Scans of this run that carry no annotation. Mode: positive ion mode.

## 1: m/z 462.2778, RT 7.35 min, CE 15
> 81.0682 | 45
> 105.0700 | 69
> 174.8845 | 34
> 185.1290 | 33
> 236.9114 | 30
> 244.9277 | 34
> 280.7901 | 34
> 361.8940 | 40
> 372.8424 | 35
> 423.3657 | 30
> 426.2409 | 37
> 444.2390 | 40
> 455.2700 | 38
> 462.2791 | 1000

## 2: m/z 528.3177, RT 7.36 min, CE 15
> 89.0603 | 29
> 126.0666 | 25
> 188.0307 | 26
> 192.0256 | 22
> 250.1758 | 39
> 349.2296 | 28
> 359.8134 | 34
> 374.8708 | 28
> 378.7780 | 28
> 405.2832 | 23
> 440.2645 | 42
> 467.2397 | 25
> 507.9475 | 29
> 528.3184 | 1000

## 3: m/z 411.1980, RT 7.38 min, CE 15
> 58.0058 | 224
> 64.9278 | 270
> 70.0383 | 340
> 71.0609 | 213
> 71.9861 | 262
> 77.1108 | 273
> 85.9342 | 216
> 89.0599 | 347
> 91.0494 | 209
> 139.1438 | 328
> 229.1433 | 201
> 290.0507 | 207
> 315.8419 | 275
> 411.1999 | 1000

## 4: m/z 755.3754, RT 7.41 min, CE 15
> 83.0611 | 741
> 531.5015 | 656
> 650.8065 | 763
> 665.8407 | 623
> 671.8699 | 623
> 674.9239 | 796
> 700.0976 | 678
> 705.5814 | 774
> 720.5243 | 710
> 723.0352 | 645
> 731.6580 | 881
> 746.5507 | 1000
> 747.1151 | 753
> 747.5732 | 989

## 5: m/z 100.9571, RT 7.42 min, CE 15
> 81.5314 | 1000

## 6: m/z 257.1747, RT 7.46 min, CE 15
> 74.9377 | 543
> 83.0839 | 716
> 103.0576 | 704
> 107.0834 | 370
> 115.9653 | 383
> 125.0954 | 556
> 128.1042 | 481
> 145.0650 | 531
> 149.0955 | 370
> 168.9800 | 370
> 176.8585 | 481
> 215.8860 | 481
> 245.0972 | 469
> 257.1717 | 1000

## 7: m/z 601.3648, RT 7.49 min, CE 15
> 118.0679 | 21
> 311.0844 | 16
> 330.6856 | 19
> 342.3100 | 18
> 415.5081 | 21
> 452.3192 | 18
> 508.8909 | 21
> 515.2930 | 17
> 550.3288 | 16
> 555.8911 | 20
> 565.3018 | 18
> 578.7811 | 18
> 580.3050 | 16
> 601.3660 | 1000

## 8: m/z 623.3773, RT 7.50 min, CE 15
> 74.0579 | 20
> 86.0961 | 18
> 335.3251 | 34
> 377.2284 | 17
> 423.4512 | 20
> 441.1404 | 17
> 505.1477 | 16
> 565.2048 | 20
> 567.1722 | 29
> 580.6761 | 23
> 592.7225 | 22
> 593.3543 | 18
> 597.7451 | 22
> 623.3763 | 1000

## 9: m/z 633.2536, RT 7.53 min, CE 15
> 127.0739 | 97
> 152.9825 | 253
> 239.1151 | 111
> 281.1266 | 99
> 299.1396 | 946
> 300.1452 | 168
> 371.0132 | 113
> 427.1537 | 140
> 429.1666 | 101
> 499.7826 | 95
> 501.3389 | 111
> 589.2913 | 121
> 593.3408 | 144
> 633.2535 | 1000

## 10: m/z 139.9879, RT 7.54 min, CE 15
> 98.9628 | 221
> 100.9570 | 1000
> 115.0563 | 544
> 128.0638 | 263

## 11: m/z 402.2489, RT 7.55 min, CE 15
> 114.9873 | 1000
> 125.0592 | 597
> 190.9120 | 930
> 191.0056 | 719
> 229.1454 | 667
> 257.1758 | 947
> 258.8171 | 965
> 269.1331 | 772
> 270.1111 | 649
> 274.0704 | 631
> 280.7953 | 614
> 327.2141 | 930
> 385.1810 | 579
> 386.1551 | 667

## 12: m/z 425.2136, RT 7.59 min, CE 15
> 52.0422 | 8
> 64.0932 | 16
> 65.9887 | 7
> 69.9591 | 8
> 70.0162 | 6
> 78.9976 | 6
> 80.8774 | 6
> 81.9106 | 7
> 128.0280 | 6
> 147.0957 | 8
> 257.1777 | 8
> 297.1688 | 6
> 355.2660 | 11
> 425.2128 | 1000

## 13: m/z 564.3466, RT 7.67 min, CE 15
> 50.9105 | 41
> 52.0158 | 24
> 52.9695 | 32
> 74.9159 | 29
> 79.0890 | 35
> 79.9006 | 43
> 95.0407 | 56
> 122.1416 | 44
> 144.8826 | 37
> 184.0738 | 40
> 250.9348 | 37
> 319.2419 | 24
> 448.9515 | 36
> 564.3476 | 1000

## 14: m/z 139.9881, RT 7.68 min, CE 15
> 57.9348 | 790
> 71.0483 | 829
> 98.9607 | 771
> 100.9580 | 1000
> 116.0571 | 655
> 127.9179 | 686

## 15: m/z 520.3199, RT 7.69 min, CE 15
> 127.0370 | 17
> 252.1237 | 18
> 266.1821 | 24
> 311.1948 | 18
> 339.0662 | 19
> 400.7546 | 21
> 445.3668 | 22
> 473.8147 | 22
> 477.2895 | 25
> 483.1785 | 36
> 503.6097 | 19
> 511.1443 | 22
> 515.2864 | 39
> 520.3223 | 1000

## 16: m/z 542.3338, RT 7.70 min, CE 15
> 118.9212 | 31
> 335.7451 | 27
> 353.9456 | 20
> 367.1702 | 21
> 379.2634 | 26
> 436.1325 | 22
> 443.0114 | 31
> 443.9913 | 264
> 453.6680 | 29
> 490.4886 | 27
> 491.7984 | 20
> 526.6366 | 28
> 535.1646 | 21
> 542.3323 | 1000

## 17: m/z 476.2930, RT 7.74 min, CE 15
> 171.1028 | 70
> 172.9916 | 70
> 174.1167 | 55
> 174.9866 | 54
> 229.1429 | 198
> 231.1502 | 38
> 233.0301 | 41
> 249.0523 | 43
> 260.8333 | 51
> 294.9720 | 54
> 297.1230 | 43
> 305.0709 | 87
> 337.1034 | 55
> 476.2941 | 1000

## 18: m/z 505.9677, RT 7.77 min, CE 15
> 251.1218 | 188
> 273.1151 | 199
> 281.0750 | 171
> 297.1777 | 279
> 360.0327 | 165
> 365.7237 | 165
> 368.2022 | 171
> 394.4720 | 216
> 402.2460 | 171
> 436.3134 | 353
> 447.2855 | 250
> 450.7537 | 194
> 505.9647 | 1000
> 505.9730 | 553

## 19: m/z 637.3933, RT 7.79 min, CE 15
> 70.9361 | 22
> 84.1020 | 45
> 89.9115 | 23
> 119.0756 | 21
> 124.1491 | 22
> 125.0538 | 42
> 128.8874 | 24
> 160.0358 | 28
> 205.8720 | 29
> 306.2899 | 22
> 338.7566 | 71
> 377.0828 | 26
> 523.8139 | 23
> 637.3943 | 1000

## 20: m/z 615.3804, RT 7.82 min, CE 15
> 393.2263 | 20
> 438.2028 | 15
> 469.9508 | 10
> 492.6875 | 9
> 508.5937 | 9
> 559.3180 | 15
> 563.0131 | 10
> 563.7509 | 8
> 575.9379 | 14
> 579.3289 | 16
> 579.8502 | 15
> 598.4274 | 18
> 601.8257 | 9
> 615.3797 | 1000

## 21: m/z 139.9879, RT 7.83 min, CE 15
> 70.0654 | 1000
> 100.9566 | 800
> 101.9575 | 480
> 107.0744 | 331
> 109.0758 | 660
> 139.9856 | 620

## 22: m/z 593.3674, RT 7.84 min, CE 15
> 283.0171 | 27
> 298.9190 | 16
> 313.2679 | 16
> 415.2227 | 22
> 447.9138 | 37
> 479.0433 | 22
> 536.0509 | 15
> 552.4465 | 25
> 559.9832 | 41
> 569.3326 | 19
> 573.1038 | 15
> 575.1828 | 26
> 584.0552 | 29
> 593.3684 | 1000

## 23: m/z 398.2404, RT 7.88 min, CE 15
> 234.9284 | 5
> 398.2406 | 1000

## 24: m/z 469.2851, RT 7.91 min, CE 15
> 153.0238 | 38
> 164.0724 | 46
> 179.0411 | 39
> 184.0727 | 62
> 227.1397 | 41
> 232.0426 | 51
> 281.1116 | 53
> 299.1190 | 42
> 316.9933 | 40
> 326.3528 | 71
> 341.7781 | 45
> 367.0446 | 53
> 398.0691 | 45
> 469.2892 | 1000

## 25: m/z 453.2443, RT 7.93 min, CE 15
> 52.0701 | 15
> 53.0719 | 13
> 66.0455 | 17
> 71.9623 | 12
> 84.9223 | 11
> 91.8958 | 12
> 154.0024 | 24
> 179.9187 | 16
> 180.2170 | 11
> 204.0780 | 11
> 234.9782 | 12
> 265.1415 | 11
> 413.2720 | 15
> 453.2448 | 1000

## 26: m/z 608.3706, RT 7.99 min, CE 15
> 89.0589 | 22
> 133.0873 | 14
> 308.1648 | 13
> 395.7396 | 15
> 464.1878 | 13
> 479.2857 | 12
> 563.3209 | 12
> 567.3306 | 13
> 571.3514 | 26
> 578.4200 | 17
> 583.5927 | 22
> 597.9965 | 13
> 603.7856 | 13
> 608.3712 | 1000

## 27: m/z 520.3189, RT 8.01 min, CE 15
> 70.0251 | 16
> 90.8800 | 18
> 98.0245 | 13
> 99.1253 | 14
> 128.0885 | 14
> 154.8547 | 12
> 239.1360 | 14
> 298.9196 | 11
> 316.3159 | 14
> 343.7383 | 13
> 398.2986 | 17
> 481.2048 | 12
> 504.9324 | 13
> 520.3191 | 1000

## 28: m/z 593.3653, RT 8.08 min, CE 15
> 89.0600 | 7
> 593.3652 | 1000

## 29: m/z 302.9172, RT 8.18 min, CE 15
> 82.0644 | 536
> 88.0213 | 905
> 101.9714 | 571
> 109.9806 | 393
> 129.0723 | 548
> 134.9709 | 690
> 147.0955 | 1000
> 148.0206 | 345
> 149.9855 | 512
> 161.8644 | 356
> 165.0219 | 810
> 189.8892 | 322
> 270.3301 | 417
> 288.1949 | 322

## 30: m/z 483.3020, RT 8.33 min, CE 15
> 176.9788 | 14
> 214.1188 | 16
> 327.2131 | 15
> 345.1874 | 19
> 366.8685 | 18
> 392.8069 | 11
> 394.2434 | 13
> 418.4553 | 18
> 437.2611 | 12
> 455.2802 | 13
> 465.7719 | 20
> 470.3384 | 17
> 478.7209 | 12
> 483.3011 | 1000

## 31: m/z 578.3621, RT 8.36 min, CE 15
> 577.3892 | 40
> 577.8607 | 8
> 578.3618 | 1000
> 578.3987 | 17
> 578.6868 | 226

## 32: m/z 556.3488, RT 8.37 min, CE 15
> 534.6605 | 8
> 556.3489 | 1000

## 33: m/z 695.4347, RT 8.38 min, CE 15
> 694.4221 | 7
> 695.0958 | 5
> 695.4346 | 1000
> 695.4696 | 8
> 695.7617 | 48
> 695.9015 | 6

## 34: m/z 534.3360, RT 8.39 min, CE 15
> 475.2425 | 6
> 479.8693 | 5
> 534.3359 | 1000

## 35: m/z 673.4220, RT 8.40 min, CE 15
> 673.4221 | 1000

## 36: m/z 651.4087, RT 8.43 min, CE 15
> 651.4086 | 1000
> 651.6618 | 5
> 651.7319 | 23
> 651.7446 | 15

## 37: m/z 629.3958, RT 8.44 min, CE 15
> 628.0545 | 11
> 628.3848 | 8
> 629.3956 | 1000
> 629.4291 | 5

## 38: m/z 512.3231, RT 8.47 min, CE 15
> 204.0156 | 5
> 457.2259 | 11
> 490.9658 | 9
> 491.2994 | 7
> 512.3232 | 1000

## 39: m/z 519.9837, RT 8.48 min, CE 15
> 86.0968 | 146
> 98.9845 | 22
> 125.0003 | 134
> 184.0738 | 1000
> 185.0767 | 50
> 519.9851 | 71

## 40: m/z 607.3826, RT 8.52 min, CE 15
> 607.3487 | 6
> 607.3826 | 1000
> 607.7137 | 20
> 607.8488 | 5

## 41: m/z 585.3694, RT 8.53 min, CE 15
> 584.0251 | 6
> 584.3568 | 12
> 584.6940 | 8
> 585.3698 | 1000

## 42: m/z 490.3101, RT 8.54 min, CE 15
> 124.9997 | 6
> 133.0872 | 6
> 184.0766 | 11
> 293.0799 | 7
> 368.7436 | 6
> 389.9023 | 6
> 427.7127 | 6
> 457.2255 | 11
> 467.7926 | 7
> 478.0529 | 7
> 486.6794 | 6
> 487.3064 | 7
> 488.2429 | 8
> 490.3098 | 1000

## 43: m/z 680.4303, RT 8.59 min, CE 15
> 679.4579 | 30
> 680.4295 | 1000
> 680.4669 | 15
> 680.7535 | 40

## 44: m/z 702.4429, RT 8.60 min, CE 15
> 133.0867 | 6
> 702.4434 | 1000

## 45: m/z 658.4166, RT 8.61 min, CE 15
> 657.9260 | 6
> 658.4167 | 1000

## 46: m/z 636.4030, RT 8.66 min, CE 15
> 635.4337 | 11
> 636.0644 | 8
> 636.4031 | 1000
> 636.4371 | 5
> 636.7272 | 67

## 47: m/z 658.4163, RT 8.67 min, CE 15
> 637.0634 | 8
> 658.4163 | 1000

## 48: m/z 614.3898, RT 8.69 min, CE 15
> 613.3827 | 6
> 614.3903 | 1000

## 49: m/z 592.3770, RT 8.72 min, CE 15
> 573.3548 | 7
> 592.3774 | 1000

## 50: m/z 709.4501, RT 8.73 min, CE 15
> 703.7646 | 5
> 709.4503 | 1000

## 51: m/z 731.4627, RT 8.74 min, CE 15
> 730.1162 | 10
> 730.4470 | 13
> 730.9572 | 10
> 731.3828 | 5
> 731.4628 | 1000
> 731.7819 | 6
> 731.9178 | 6

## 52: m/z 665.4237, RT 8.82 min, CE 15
> 650.2513 | 6
> 665.4241 | 1000

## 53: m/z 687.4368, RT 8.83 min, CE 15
> 641.3979 | 6
> 687.4376 | 1000

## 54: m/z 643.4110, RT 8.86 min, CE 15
> 641.7297 | 8
> 643.4109 | 1000

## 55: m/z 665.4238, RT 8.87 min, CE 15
> 664.9246 | 10
> 665.3748 | 6
> 665.4234 | 1000
> 665.6678 | 6
> 665.7424 | 9
> 665.7589 | 14

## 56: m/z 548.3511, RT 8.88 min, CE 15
> 86.0977 | 7
> 104.1077 | 7
> 143.0586 | 7
> 177.0764 | 6
> 185.0759 | 5
> 236.9474 | 6
> 238.9944 | 10
> 322.3931 | 7
> 338.9862 | 6
> 438.2667 | 5
> 493.1607 | 11
> 494.2331 | 8
> 500.7538 | 6
> 548.3514 | 1000

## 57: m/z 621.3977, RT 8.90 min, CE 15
> 621.2610 | 5
> 621.3646 | 7
> 621.3984 | 1000
> 621.4525 | 5
> 621.6991 | 5

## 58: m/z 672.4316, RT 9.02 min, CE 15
> 672.0136 | 7
> 672.3937 | 6
> 672.4324 | 1000

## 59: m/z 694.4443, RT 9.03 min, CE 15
> 89.0605 | 6
> 133.0846 | 6
> 599.2113 | 6
> 629.4647 | 5
> 694.4453 | 1000

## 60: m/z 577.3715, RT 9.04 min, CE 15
> 256.0078 | 5
> 301.1401 | 16
> 566.5100 | 6
> 577.3718 | 1000

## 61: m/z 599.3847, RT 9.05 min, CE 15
> 89.0596 | 7
> 190.0677 | 6
> 341.3025 | 5
> 452.2224 | 5
> 513.9772 | 8
> 549.4990 | 7
> 553.6785 | 5
> 566.5636 | 6
> 570.0104 | 10
> 572.1533 | 11
> 585.3619 | 6
> 588.7704 | 6
> 599.3848 | 1000

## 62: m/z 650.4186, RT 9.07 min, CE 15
> 649.4103 | 8
> 649.5630 | 6
> 650.0691 | 20
> 650.3785 | 5
> 650.4186 | 1000
> 650.7332 | 9
> 650.7470 | 5

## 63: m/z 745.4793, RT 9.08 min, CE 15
> 665.8230 | 6
> 739.2110 | 7
> 743.8095 | 5
> 745.4788 | 1000

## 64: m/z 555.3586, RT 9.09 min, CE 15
> 89.0582 | 7
> 489.1497 | 6
> 555.3589 | 1000

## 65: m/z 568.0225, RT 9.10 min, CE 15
> 133.0867 | 21
> 162.9876 | 12
> 328.6587 | 10
> 343.2029 | 14
> 383.8949 | 11
> 451.2571 | 17
> 526.8263 | 10
> 534.3434 | 10
> 535.8753 | 11
> 543.4717 | 14
> 552.5945 | 9
> 559.4838 | 12
> 559.9023 | 12
> 568.0225 | 1000

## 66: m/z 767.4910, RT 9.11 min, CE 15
> 133.0866 | 12
> 531.7192 | 9
> 625.3862 | 13
> 636.7314 | 8
> 649.3898 | 8
> 670.1544 | 8
> 707.4485 | 15
> 714.8033 | 15
> 731.9542 | 14
> 733.2490 | 14
> 737.4745 | 11
> 739.2781 | 12
> 750.4639 | 9
> 767.4929 | 1000

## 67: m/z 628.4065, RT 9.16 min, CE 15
> 591.3741 | 5
> 628.4072 | 1000

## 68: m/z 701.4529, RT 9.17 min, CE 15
> 89.0607 | 6
> 673.4186 | 7
> 680.4303 | 7
> 701.4536 | 1000

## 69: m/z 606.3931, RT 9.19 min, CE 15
> 605.3615 | 6
> 605.3903 | 6
> 606.0443 | 17
> 606.1267 | 9
> 606.3942 | 1000
> 606.4326 | 11
> 606.7029 | 7
> 606.7169 | 23

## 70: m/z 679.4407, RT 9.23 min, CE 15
> 89.0601 | 18
> 121.0640 | 6
> 133.0847 | 6
> 199.0945 | 6
> 247.2074 | 21
> 291.2309 | 11
> 547.3383 | 8
> 661.4506 | 17
> 661.6562 | 6
> 662.4516 | 9
> 665.4112 | 10
> 666.4194 | 6
> 672.0663 | 8
> 679.4408 | 1000

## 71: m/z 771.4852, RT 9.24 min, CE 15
> 89.0593 | 20
> 101.0610 | 14
> 133.0874 | 14
> 667.3577 | 15
> 681.4074 | 16
> 688.2427 | 15
> 704.7467 | 16
> 718.0668 | 17
> 726.2245 | 16
> 732.2075 | 15
> 750.2615 | 19
> 757.3082 | 14
> 769.9741 | 19
> 771.4832 | 1000

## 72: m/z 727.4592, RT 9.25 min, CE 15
> 89.0599 | 18
> 102.1084 | 13
> 345.1895 | 8
> 516.5602 | 10
> 641.3496 | 15
> 654.1971 | 7
> 681.4392 | 7
> 684.7460 | 7
> 685.0985 | 7
> 701.0211 | 7
> 707.0345 | 7
> 715.6417 | 11
> 721.9373 | 11
> 727.4570 | 1000

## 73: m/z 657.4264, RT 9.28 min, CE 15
> 89.0599 | 6
> 199.0972 | 5
> 511.3180 | 6
> 578.3385 | 6
> 617.3756 | 5
> 622.3584 | 5
> 636.4043 | 8
> 637.0508 | 5
> 644.1551 | 7
> 646.9389 | 5
> 648.9817 | 5
> 653.3876 | 6
> 657.4279 | 1000

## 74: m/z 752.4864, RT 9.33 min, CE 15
> 85.0655 | 14
> 87.0462 | 16
> 89.0598 | 25
> 103.0749 | 16
> 499.4964 | 18
> 521.6801 | 26
> 554.3463 | 14
> 568.5928 | 18
> 598.3635 | 15
> 603.7878 | 15
> 709.4332 | 13
> 724.7843 | 13
> 739.4705 | 15
> 752.4853 | 1000

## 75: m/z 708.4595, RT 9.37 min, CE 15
> 89.0604 | 16
> 133.0859 | 10
> 596.2737 | 16
> 655.9704 | 11
> 677.6240 | 11
> 680.9161 | 11
> 681.0855 | 15
> 683.2537 | 11
> 685.7638 | 18
> 695.4252 | 10
> 698.0433 | 10
> 699.4283 | 12
> 706.1841 | 10
> 708.4614 | 1000

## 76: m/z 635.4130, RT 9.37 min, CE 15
> 89.0595 | 16
> 133.0869 | 11
> 186.1294 | 8
> 472.9278 | 7
> 505.9668 | 9
> 513.3309 | 8
> 525.3188 | 9
> 551.3406 | 13
> 569.3280 | 9
> 607.3660 | 7
> 613.0990 | 8
> 613.6642 | 9
> 626.6791 | 14
> 635.4139 | 1000

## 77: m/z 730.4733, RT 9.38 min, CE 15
> 89.0602 | 35
> 133.0882 | 21
> 373.2152 | 18
> 684.8455 | 30
> 697.7607 | 16
> 704.7610 | 18
> 705.1069 | 14
> 710.4312 | 16
> 711.9233 | 15
> 716.8234 | 19
> 718.4320 | 15
> 719.4293 | 23
> 722.4367 | 15
> 730.4722 | 1000

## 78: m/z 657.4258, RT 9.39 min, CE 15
> 89.0594 | 53
> 133.0867 | 28
> 177.1136 | 35
> 421.4166 | 50
> 461.2726 | 50
> 615.3712 | 36
> 617.8795 | 36
> 625.6787 | 33
> 632.2184 | 36
> 640.1477 | 32
> 649.7710 | 28
> 654.5636 | 30
> 655.7510 | 69
> 657.4259 | 1000

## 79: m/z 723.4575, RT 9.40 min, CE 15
> 89.0602 | 141
> 133.0842 | 65
> 177.1126 | 89
> 199.0965 | 88
> 213.1108 | 69
> 437.6586 | 128
> 568.6704 | 65
> 667.5718 | 73
> 677.8063 | 69
> 709.8495 | 93
> 712.2407 | 132
> 714.4296 | 99
> 721.6541 | 65
> 723.4540 | 1000

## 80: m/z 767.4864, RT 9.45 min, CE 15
> 87.0433 | 34
> 89.0595 | 96
> 661.7347 | 34
> 708.9464 | 36
> 725.4346 | 51
> 727.9601 | 47
> 729.4492 | 38
> 731.9611 | 35
> 733.4456 | 64
> 736.4619 | 53
> 753.2189 | 33
> 753.4538 | 35
> 756.4691 | 77
> 767.4835 | 1000

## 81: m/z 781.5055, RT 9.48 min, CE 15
> 89.0597 | 97
> 133.0848 | 40
> 145.1219 | 45
> 253.8252 | 36
> 533.6692 | 48
> 596.8664 | 34
> 669.9674 | 34
> 735.4581 | 78
> 745.0597 | 33
> 746.2953 | 45
> 750.8522 | 46
> 753.4680 | 33
> 770.9852 | 35
> 781.5070 | 1000

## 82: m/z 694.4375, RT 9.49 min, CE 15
> 89.0607 | 148
> 133.0856 | 62
> 213.1090 | 69
> 417.2451 | 60
> 453.2750 | 59
> 519.3094 | 67
> 651.3741 | 79
> 651.5640 | 62
> 662.8116 | 88
> 668.9066 | 69
> 671.7408 | 63
> 685.4167 | 105
> 686.5746 | 75
> 694.4348 | 1000

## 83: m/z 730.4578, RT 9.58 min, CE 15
> 89.0592 | 118
> 103.0757 | 56
> 133.0852 | 104
> 213.1110 | 54
> 692.2402 | 53
> 698.0319 | 54
> 698.4273 | 108
> 698.7012 | 60
> 703.0356 | 55
> 704.4370 | 66
> 709.4420 | 57
> 722.4432 | 71
> 728.7936 | 62
> 730.4546 | 1000

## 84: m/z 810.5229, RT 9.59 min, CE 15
> 89.0607 | 90
> 455.4871 | 70
> 699.6810 | 81
> 710.2372 | 63
> 756.1391 | 64
> 757.4684 | 97
> 764.1807 | 88
> 777.0663 | 64
> 779.6797 | 79
> 780.2906 | 80
> 783.3211 | 61
> 803.0166 | 68
> 808.7988 | 69
> 810.5263 | 1000

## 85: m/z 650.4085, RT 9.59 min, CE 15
> 89.0592 | 625
> 103.0750 | 207
> 184.0743 | 464
> 373.2154 | 232
> 402.2431 | 325
> 540.3441 | 232
> 600.1219 | 281
> 610.8674 | 212
> 621.8849 | 193
> 626.2514 | 280
> 632.8961 | 239
> 633.8331 | 360
> 642.9612 | 453
> 650.4132 | 1000

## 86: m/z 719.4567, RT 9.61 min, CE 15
> 89.0600 | 1000
> 133.0861 | 615
> 145.1228 | 605
> 177.1115 | 684
> 432.2566 | 475
> 475.2897 | 550
> 629.0327 | 484
> 680.4393 | 483
> 686.0224 | 529
> 693.0938 | 449
> 705.4550 | 658
> 714.0453 | 503
> 714.5362 | 516
> 716.8688 | 497

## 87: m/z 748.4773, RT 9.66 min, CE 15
> 89.0607 | 925
> 133.0857 | 732
> 695.5247 | 464
> 703.4322 | 488
> 705.6989 | 469
> 705.8105 | 409
> 710.7280 | 521
> 711.0334 | 408
> 721.0493 | 509
> 728.1370 | 389
> 736.3226 | 476
> 739.4618 | 753
> 744.0526 | 384
> 746.9644 | 1000

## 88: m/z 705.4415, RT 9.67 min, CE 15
> 89.0601 | 160
> 133.0871 | 121
> 199.0926 | 112
> 505.3035 | 93
> 520.6343 | 80
> 669.4028 | 124
> 674.4147 | 93
> 674.6169 | 83
> 678.0789 | 93
> 678.5642 | 82
> 679.4118 | 83
> 680.8469 | 89
> 683.4254 | 84
> 705.4384 | 1000

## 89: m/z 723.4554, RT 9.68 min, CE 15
> 89.0595 | 98
> 133.0863 | 122
> 145.1233 | 78
> 644.0659 | 96
> 685.4436 | 78
> 692.9401 | 78
> 707.4455 | 81
> 709.1000 | 91
> 709.4318 | 80
> 709.6949 | 120
> 714.7847 | 123
> 717.8608 | 107
> 721.8442 | 82
> 723.4536 | 1000

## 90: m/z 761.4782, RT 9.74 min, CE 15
> 89.0598 | 100
> 177.1132 | 69
> 213.1097 | 70
> 475.2842 | 71
> 621.9725 | 79
> 687.9307 | 69
> 692.4227 | 68
> 731.4102 | 63
> 734.2852 | 113
> 741.2953 | 69
> 741.4656 | 135
> 751.4875 | 119
> 759.6797 | 72
> 761.4717 | 1000

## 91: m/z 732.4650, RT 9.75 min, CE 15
> 89.0597 | 1000
> 133.0855 | 998
> 359.2037 | 865
> 447.2564 | 602
> 491.2874 | 721
> 585.3458 | 806
> 651.4019 | 845
> 665.7377 | 713
> 674.2206 | 665
> 681.4011 | 928
> 685.9192 | 636
> 718.9487 | 602
> 719.4556 | 628
> 721.2454 | 946

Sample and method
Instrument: Waters SYNAPT G2-S
